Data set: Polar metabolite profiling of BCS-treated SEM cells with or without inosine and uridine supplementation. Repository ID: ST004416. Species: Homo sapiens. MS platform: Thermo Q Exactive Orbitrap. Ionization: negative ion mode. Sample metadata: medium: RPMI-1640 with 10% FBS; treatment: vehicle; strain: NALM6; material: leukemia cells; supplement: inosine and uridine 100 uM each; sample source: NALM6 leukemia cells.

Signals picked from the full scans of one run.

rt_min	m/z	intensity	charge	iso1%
6.27	187.026	4.5e5	-	-
6.27	233.048	3.8e5	-	-
6.27	137.037	2.1e5	-	-
6.27	304.067	2.1e5	-	-
6.27	199.026	1.6e5	-	-
6.27	495.063	1.6e5	-	-
6.29	122.992	1.5e6	-	-
6.29	275.997	8.7e5	-	-
6.29	71.014	7.7e5	-	-
6.29	503.048	5.5e5	-	-
6.29	287.058	4.2e5	-	-
6.29	367.006	4.1e5	-	-
6.29	278.013	3.9e5	-	-
6.29	333.019	3.9e5	-	-
6.29	151.062	3.5e5	-	-
6.29	112.014	2.7e5	-	-
6.29	319.067	2.4e5	-	-
6.29	241.036	2.2e5	-	-
6.29	213.041	2.0e5	-	-
6.29	305.970	1.8e5	-	-
6.29	126.906	1.4e5	-	-
6.29	191.092	1.2e5	-	-
6.31	87.009	1.3e6	-	-
6.31	322.003	7.7e5	-	-
6.31	228.997	6.3e5	-	-
6.31	379.978	3.8e5	-	-
6.31	319.987	3.7e5	-	-
6.31	378.970	3.6e5	-	-
6.31	306.967	3.5e5	-	-
6.31	453.088	2.4e5	-	-
6.31	137.106	2.3e5	-	-
6.31	279.036	2.0e5	-	-
6.31	149.047	2.0e5	-	-
6.31	237.062	1.8e5	-	-
6.31	112.005	1.7e5	-	-
6.31	100.986	1.5e5	-	-
6.31	226.009	1.2e5	-	-
6.33	259.046	1.8e6	-	-
6.33	218.036	1.1e6	-	-
6.33	460.078	1.1e6	-	-
6.33	141.021	8.8e5	-	-
6.33	113.026	4.7e5	-	-
6.33	297.046	3.5e5	-	-
6.33	608.975	2.5e5	-	-
6.33	186.088	2.2e5	-	-
6.33	589.993	1.5e5	-	-
6.35	106.997	3.9e5	-	-
6.35	260.054	3.7e5	-	-
6.35	144.031	2.3e5	-	-
6.35	381.031	2.0e5	-	-
6.35	320.991	1.4e5	-	-
6.36	405.047	1.1e6	-	-
6.36	593.117	4.0e5	-	-
6.36	227.202	2.0e5	-	-
6.36	179.036	1.5e5	-	-
6.36	152.037	1.5e5	-	-
6.36	679.018	1.4e5	-	-
6.36	139.995	1.4e5	-	-
6.36	118.016	1.4e5	-	-
6.38	138.003	1.3e6	-	-
6.38	153.021	5.1e5	-	-
6.38	410.046	4.7e5	-	-
6.38	294.993	4.6e5	-	-
6.38	297.883	3.6e5	-	-
6.38	123.010	2.8e5	-	-
6.38	307.037	2.5e5	-	-
6.38	821.577	2.2e5	-	-
6.38	322.046	1.7e5	-	-
6.38	372.958	1.2e5	-	-
6.40	320.043	1.2e6	-	-
6.40	523.074	9.6e5	1	24
6.40	323.043	5.5e5	-	-
6.40	217.036	5.2e5	-	-
6.40	347.026	3.5e5	-	-
6.40	469.083	3.2e5	-	-
6.40	515.088	3.0e5	-	-
6.40	437.074	2.8e5	-	-
6.40	398.058	2.5e5	-	-
6.40	217.017	2.5e5	-	-
6.40	374.078	2.4e5	-	-
6.40	197.978	2.0e5	-	-
6.40	340.204	1.8e5	-	-
6.40	215.978	1.4e5	-	-
6.40	151.995	1.2e5	-	-
6.42	375.074	7.8e5	-	-
6.42	113.026	5.9e5	-	-
6.42	487.094	3.4e5	-	-
6.42	719.037	3.2e5	-	-
6.42	531.116	2.4e5	-	-
6.42	248.974	1.6e5	-	-
6.42	129.032	1.6e5	-	-
6.42	137.026	1.5e5	-	-
6.42	766.543	1.4e5	-	-
6.42	207.030	1.4e5	-	-
6.42	304.048	1.3e5	-	-
6.44	325.184	1.0e6	-	-
6.44	476.085	7.4e5	1	24
6.44	183.031	3.8e5	-	-
6.44	419.065	3.7e5	-	-
6.44	421.054	3.6e5	-	-
6.44	522.077	3.1e5	-	-
6.44	129.015	1.7e5	-	-
6.44	251.041	1.2e5	-	-
6.46	215.020	1.4e6	-	-
6.46	201.041	1.1e6	1	11
6.46	575.107	8.4e5	-	-
6.46	520.075	2.7e5	-	-
6.46	475.088	2.4e5	-	-
6.46	182.996	2.2e5	-	-
6.46	152.982	1.6e5	-	-
6.46	278.983	1.5e5	-	-
6.46	234.062	1.3e5	-	-
6.46	701.026	1.3e5	-	-
6.46	233.067	1.2e5	-	-
6.48	243.051	1.1e6	-	-
6.48	504.066	5.0e5	-	-
6.48	153.994	4.6e5	-	-
6.48	295.885	3.7e5	-	-
6.48	820.574	3.1e5	-	-
6.48	394.748	2.9e5	-	-
6.48	407.028	2.7e5	-	-
6.48	225.041	2.6e5	-	-
6.48	164.990	2.5e5	-	-
6.48	574.111	2.3e5	-	-
6.48	214.036	2.2e5	-	-
6.48	191.057	2.2e5	-	-
6.48	235.046	2.0e5	-	-
6.48	459.059	2.0e5	-	-
6.48	487.054	2.0e5	-	-
6.48	440.086	1.9e5	-	-
6.48	428.932	1.6e5	-	-
6.48	571.075	1.5e5	-	-
6.48	183.000	1.5e5	-	-
6.48	325.067	1.3e5	-	-
6.48	230.067	1.2e5	-	-
6.48	213.041	1.2e5	-	-
6.48	519.079	1.1e5	-	-
6.50	505.064	1.7e6	1	17
6.50	131.036	1.1e6	-	-
6.50	271.049	4.2e5	-	-
6.50	131.019	2.7e5	-	-
6.50	435.078	2.5e5	-	-
6.50	389.053	1.9e5	-	-
6.50	411.047	1.4e5	-	-
6.50	135.972	1.2e5	-	-
6.50	330.052	1.2e5	-	-
6.50	173.014	1.0e5	-	-
6.52	87.009	1.5e6	-	-
6.52	122.992	7.9e5	-	-
6.52	479.085	5.9e5	-	-
6.52	242.177	4.0e5	-	-
6.52	223.046	2.2e5	-	-
6.52	144.003	1.6e5	-	-
6.52	549.986	1.5e5	-	-
6.52	129.026	1.5e5	-	-
6.52	307.003	1.4e5	-	-
6.52	366.987	1.2e5	-	-
6.52	541.085	1.2e5	-	-
6.52	84.009	1.1e5	-	-
6.54	394.757	3.6e5	-	-
6.54	395.166	2.5e5	-	-
6.54	173.047	1.8e5	-	-
6.54	221.067	1.7e5	-	-
6.54	109.042	1.4e5	-	-
6.54	251.077	1.1e5	-	-
6.54	81.046	1.1e5	-	-
6.54	363.996	1.1e5	-	-
6.54	351.011	1.1e5	-	-
6.54	345.028	1.1e5	-	-
6.54	393.067	1.1e5	-	-
6.56	390.049	5.7e5	-	-
6.56	382.063	4.7e5	-	-
6.56	424.053	4.5e5	-	-
6.56	349.058	4.2e5	-	-
6.56	584.976	3.0e5	-	-
6.56	846.591	1.8e5	-	-
6.56	451.090	1.6e5	-	-
6.56	320.063	1.2e5	-	-
6.58	625.951	8.9e5	1	26
6.58	257.031	5.0e5	-	-
6.58	433.043	4.7e5	-	-
6.58	422.003	4.4e5	-	-
6.58	408.059	4.0e5	1	24
6.58	403.555	3.3e5	-	-
6.58	427.053	3.3e5	-	-
6.58	395.179	3.2e5	-	-
6.58	347.043	2.0e5	-	-
6.58	221.031	1.9e5	-	-
6.58	391.068	1.9e5	-	-
6.58	629.004	1.6e5	-	-
6.58	407.063	1.6e5	-	-
6.58	406.030	1.0e5	-	-
6.58	198.987	7.9e4	-	-
6.60	808.122	2.4e5	-	-
6.60	277.943	2.3e5	-	-
6.60	85.004	2.0e5	-	-
6.60	605.002	1.6e5	-	-
6.60	409.026	1.3e5	-	-
6.60	202.037	1.3e5	-	-
6.60	432.047	1.1e5	-	-
